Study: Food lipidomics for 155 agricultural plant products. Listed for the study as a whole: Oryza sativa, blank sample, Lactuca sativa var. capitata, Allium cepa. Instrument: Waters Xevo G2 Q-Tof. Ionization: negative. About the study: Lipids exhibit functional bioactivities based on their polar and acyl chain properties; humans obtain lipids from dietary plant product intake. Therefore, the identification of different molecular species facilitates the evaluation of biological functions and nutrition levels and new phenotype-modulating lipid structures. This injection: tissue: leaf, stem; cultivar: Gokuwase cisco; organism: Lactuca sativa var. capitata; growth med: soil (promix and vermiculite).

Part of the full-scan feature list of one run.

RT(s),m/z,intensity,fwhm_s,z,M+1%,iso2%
379,726.5601,3.2e2,3,-,-,-
379,697.4878,2.1e2,3,-,-,-
380,938.5324,3.3e2,2,-,-,-
380,672.4866,1.6e2,2,-,-,-
380,830.6578,1.6e2,2,-,-,-
380,804.5744,1.4e2,4,-,-,-
380,123.0566,3.2e2,2,-,-,-
380,940.5394,1.6e2,2,-,-,-
380,904.6544,4.2e2,4,-,-,-
380,1074.7482,3.6e2,3,-,-,-
380,694.4469,2.5e2,2,-,-,-
380,827.6227,2.4e2,3,-,-,-
380,871.5624,5.3e2,2,-,-,-
380,826.5685,4.4e2,2,-,-,-
380,1056.7915,3.6e2,3,-,-,-
380,669.4465,3.2e2,2,-,-,-
380,764.6042,2.6e2,5,-,-,-
380,106.0387,1.8e2,1,-,-,-
380,485.2867,1.7e2,2,-,-,-
381,774.6612,3.7e2,4,-,-,-
381,808.6380,3.5e2,5,-,-,-
381,696.4691,3.2e2,2,-,-,-
381,1031.7807,1.6e2,2,-,-,-
381,931.6764,3.6e2,2,-,-,-
381,802.5615,3.4e2,3,-,-,-
381,743.6551,2.9e2,3,-,-,-
381,1442.9094,2.6e2,1,-,-,-
381,871.6290,4.6e2,1,-,-,-
381,808.6209,4.4e2,3,-,-,-
381,711.6699,3.3e2,4,-,-,-
381,904.6654,2.4e2,3,-,-,-
381,1055.7666,5.1e2,2,-,-,-
381,937.5430,4.2e2,1,-,-,-
381,127.0512,2.0e2,3,-,-,-
381,1109.7116,1.6e2,2,-,-,-
382,748.6319,6.9e2,4,-,-,-
382,671.4575,6.3e2,4,-,-,-
382,828.6487,5.0e2,2,1,67,-
382,809.6452,4.7e2,3,-,-,-
382,576.5077,2.5e2,3,-,-,-
382,137.0391,1.7e2,3,-,-,-
382,695.4733,5.1e2,3,-,-,-
382,716.6291,2.7e2,2,-,-,-
382,905.6587,1.9e2,4,-,-,-
382,933.6815,1.6e2,3,-,-,-
382,694.4626,2.9e2,6,-,-,-
383,730.6377,4.1e2,2,-,-,-
383,1105.7247,4.0e2,6,-,-,-
383,1442.9235,3.8e2,2,-,-,-
383,1074.7346,3.2e2,5,-,-,-
383,717.6399,2.6e2,3,-,-,-
383,134.0374,1.5e2,2,-,-,-
383,1073.7516,4.0e2,7,-,-,-
383,160.8445,2.1e2,7,-,-,-
384,952.5162,2.0e2,3,-,-,-
385,692.6593,3.5e2,3,1,50,-
385,873.6762,3.2e2,4,-,-,-
385,1041.7337,2.3e2,3,-,-,-
385,1069.7391,4.7e2,3,-,-,-
385,144.8831,3.1e2,5,-,-,-
385,226.9002,1.8e2,3,-,-,-
386,790.6308,4.9e2,2,-,-,-
386,899.6971,2.2e2,5,-,-,-
386,180.8384,6.4e2,5,-,-,-
386,785.6705,1.7e2,4,-,-,-
387,1063.7062,4.1e2,3,-,-,-
387,916.6770,3.4e2,3,-,-,-
387,142.8865,2.1e2,3,-,-,-
387,134.0353,1.7e2,2,-,-,-
387,1091.7283,1.8e2,5,-,-,-
387,485.2836,1.8e2,2,-,-,-
387,320.7172,3.3e2,3,-,-,-
387,106.0402,2.0e2,2,-,-,-
388,1441.9032,3.9e2,5,1,70,-
388,730.6345,3.1e2,2,-,-,-
388,762.5981,4.9e2,4,-,-,-
388,669.4507,3.6e2,3,-,-,-
388,1069.7626,3.3e2,2,-,-,-
388,199.8038,3.3e2,6,-,-,-
388,144.8868,3.1e2,3,-,-,-
388,767.6310,2.4e2,3,-,-,-
388,743.4882,3.8e2,1,-,-,-
388,966.6644,2.2e2,2,-,-,-
388,762.5864,6.3e2,1,-,-,-
388,693.4529,5.5e2,7,-,-,-
388,551.5346,2.9e2,6,-,-,-
388,938.5157,2.3e2,1,-,-,-
388,928.6905,2.3e2,3,-,-,-
388,1090.7311,1.8e2,8,-,-,-
388,136.0492,1.7e2,3,-,-,-
389,533.4914,3.4e2,2,-,-,-
389,696.4726,3.2e2,1,1,60,-
389,616.5435,3.9e2,4,-,-,-
389,900.6935,2.4e2,6,-,-,-
389,843.5934,2.2e2,5,-,-,-
389,937.5216,4.1e2,2,-,-,-
389,1094.7640,2.9e2,6,-,-,-
389,226.8971,1.6e2,2,-,-,-
389,137.0113,1.6e2,3,-,-,-
389,1129.7378,3.7e2,5,-,-,-
389,874.6807,3.5e2,2,-,-,-
389,881.6772,3.0e2,4,-,-,-
389,137.0271,3.0e2,2,-,-,-
390,763.6001,2.7e2,2,-,-,-
390,678.5327,2.6e2,1,-,-,-
390,930.7170,1.5e2,5,-,-,-
390,695.4586,5.2e2,1,-,-,-
390,916.6935,3.0e2,2,-,-,-
390,887.6958,2.2e2,3,-,-,-
390,672.4476,2.2e2,1,-,-,-
390,1151.7186,1.6e2,1,-,-,-
390,885.6730,5.1e2,3,-,-,-
390,940.7262,3.1e2,2,-,-,-
391,162.8373,1.8e2,1,-,-,-
391,134.0350,1.6e2,2,-,-,-
391,846.7227,4.4e2,3,1,52,-
391,908.6911,2.6e2,1,-,-,-
391,533.4975,5.8e2,2,-,-,-
391,870.6123,5.7e2,2,-,-,-
391,846.6990,5.0e2,4,-,-,-
391,199.8078,4.4e2,1,-,-,-
391,886.6946,3.3e2,2,-,-,-
391,130.0420,2.0e2,2,-,-,-
391,318.7130,1.6e2,2,-,-,-
391,109.0399,6.7e2,4,-,-,-
391,693.4502,5.8e2,7,-,-,-
391,195.8113,5.3e2,6,-,-,-
391,899.6998,4.9e2,5,-,-,-
391,1442.9315,2.6e2,2,-,-,-
391,827.6553,1.7e2,2,-,-,-
392,765.6161,4.8e2,3,-,-,-
392,669.4529,4.1e2,1,-,-,-
392,142.8810,3.7e2,2,-,-,-
392,670.4568,3.2e2,2,-,-,-
392,144.8831,2.8e2,2,-,-,-
392,929.7009,2.2e2,2,-,-,-
392,842.5854,3.8e2,2,-,-,-
392,937.5318,4.4e2,3,-,-,-
392,871.6274,2.6e2,6,-,-,-
392,187.9396,1.8e2,3,-,-,-
393,672.4690,3.0e2,2,-,-,-
393,587.5019,2.6e2,2,-,-,-
393,952.6179,1.7e2,4,-,-,-
393,692.4423,1.7e2,4,-,-,-
393,106.0422,2.7e2,2,-,-,-
393,889.6848,2.1e2,3,-,-,-
393,885.6913,3.0e2,2,-,-,-
393,546.4965,5.8e2,2,1,29,-
393,694.4482,3.6e2,5,-,-,-
393,856.6581,2.4e2,2,-,-,-
393,929.6745,2.4e2,3,-,-,-
393,912.6843,2.2e2,1,-,-,-
394,765.6106,3.9e2,2,-,-,-
394,938.5473,3.8e2,3,-,-,-
394,1058.7911,3.6e2,2,-,-,-
394,465.4714,2.8e2,2,-,-,-
395,1005.7712,4.9e2,1,-,-,-
395,757.6673,6.5e2,3,-,-,-
395,951.5289,2.4e2,1,-,-,-
395,322.7097,2.3e2,3,-,-,-
395,691.4313,2.1e2,5,-,-,-
395,587.5093,2.1e2,2,-,-,-
395,730.6438,5.5e2,5,1,69,-
395,870.6262,4.9e2,3,-,-,-
395,899.6812,2.5e2,2,-,-,-
395,1445.9317,4.6e2,2,-,-,-
396,758.6711,2.6e2,3,-,-,-
396,653.5736,1.8e2,2,-,-,-
396,543.5356,5.4e2,3,-,-,-
396,627.5571,3.0e2,2,-,-,-
396,941.6942,2.2e2,2,-,-,-
396,1019.7612,2.0e2,3,-,-,-
396,764.6078,6.4e2,9,-,-,-
396,195.8105,4.5e2,5,-,-,-
396,870.6053,4.0e2,2,-,-,-
396,199.8032,3.3e2,2,-,-,-
396,1032.7736,2.1e2,2,-,-,-
396,1049.7471,3.4e2,2,-,-,-
396,124.0527,2.4e2,2,-,-,-
396,1006.7455,2.1e2,1,-,-,-
396,792.6475,1.8e2,2,-,-,-
397,1060.7670,3.5e2,3,-,-,-
397,951.5084,3.1e2,2,-,-,-
397,219.8407,2.6e2,1,-,-,-
397,939.5307,2.2e2,2,-,-,-
397,953.5048,2.2e2,2,-,-,-
397,144.8800,5.4e2,2,-,-,-
397,826.5457,1.6e2,2,-,-,-
397,764.6174,5.0e2,2,-,-,-
397,842.5918,2.7e2,3,1,61,-
397,137.0089,2.5e2,5,-,-,-
397,782.6713,2.2e2,2,-,-,-
397,900.6977,1.9e2,2,1,84,-
397,793.4437,1.5e2,2,-,-,-
397,916.6919,4.0e2,5,-,-,-
397,320.7182,2.6e2,2,-,-,-
397,123.0563,1.9e2,1,-,-,-
398,877.6656,6.8e2,3,-,-,-
398,543.5346,6.1e2,2,-,-,-
398,889.7129,5.4e2,3,-,-,-
